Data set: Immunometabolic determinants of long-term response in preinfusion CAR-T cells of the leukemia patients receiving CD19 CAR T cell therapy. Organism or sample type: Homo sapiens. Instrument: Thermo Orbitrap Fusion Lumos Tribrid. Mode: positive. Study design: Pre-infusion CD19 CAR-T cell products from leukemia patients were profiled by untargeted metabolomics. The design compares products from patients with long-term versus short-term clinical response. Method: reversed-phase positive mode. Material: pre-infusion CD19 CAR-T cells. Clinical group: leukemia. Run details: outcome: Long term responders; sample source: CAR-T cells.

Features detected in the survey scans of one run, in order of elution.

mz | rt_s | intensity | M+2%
147.1128 | 2 | 7.3e5 | -
300.0798 | 2 | 3.8e5 | -
177.0399 | 3 | 1.5e6 | -
131.1178 | 3 | 1.0e6 | -
202.0888 | 4 | 2.5e5 | -
186.9564 | 4 | 1.5e6 | -
118.0862 | 4 | 1.4e6 | -
178.2832 | 4 | 3.6e5 | -
213.9226 | 4 | 1.7e5 | -
135.0440 | 5 | 1.4e6 | -
118.9426 | 5 | 8.8e5 | -
129.1022 | 5 | 5.1e5 | -
136.9531 | 5 | 4.0e5 | -
139.0389 | 5 | 3.7e5 | -
131.9297 | 5 | 3.2e5 | -
162.9562 | 5 | 1.7e5 | -
163.0753 | 5 | 1.7e5 | -
139.9821 | 6 | 1.2e6 | -
167.1066 | 6 | 9.2e5 | -
127.0866 | 6 | 7.9e5 | -
157.0608 | 6 | 4.5e5 | -
176.9720 | 6 | 3.5e5 | -
168.0549 | 6 | 3.4e5 | -
127.0753 | 7 | 9.5e5 | -
114.0549 | 7 | 8.5e5 | -
153.0911 | 7 | 8.2e5 | -
111.0440 | 7 | 5.9e5 | -
157.0859 | 7 | 4.6e5 | -
165.0910 | 7 | 4.4e5 | -
138.9688 | 7 | 2.3e5 | -
150.0142 | 7 | 2.0e5 | -
113.1072 | 7 | 1.3e6 | -
169.0346 | 7 | 1.2e6 | -
141.0910 | 7 | 8.4e5 | -
130.0498 | 7 | 8.3e5 | -
185.1537 | 7 | 7.3e5 | -
143.0703 | 7 | 5.1e5 | -
131.0815 | 7 | 5.0e5 | -
144.0656 | 7 | 4.6e5 | -
236.9388 | 7 | 2.5e5 | -
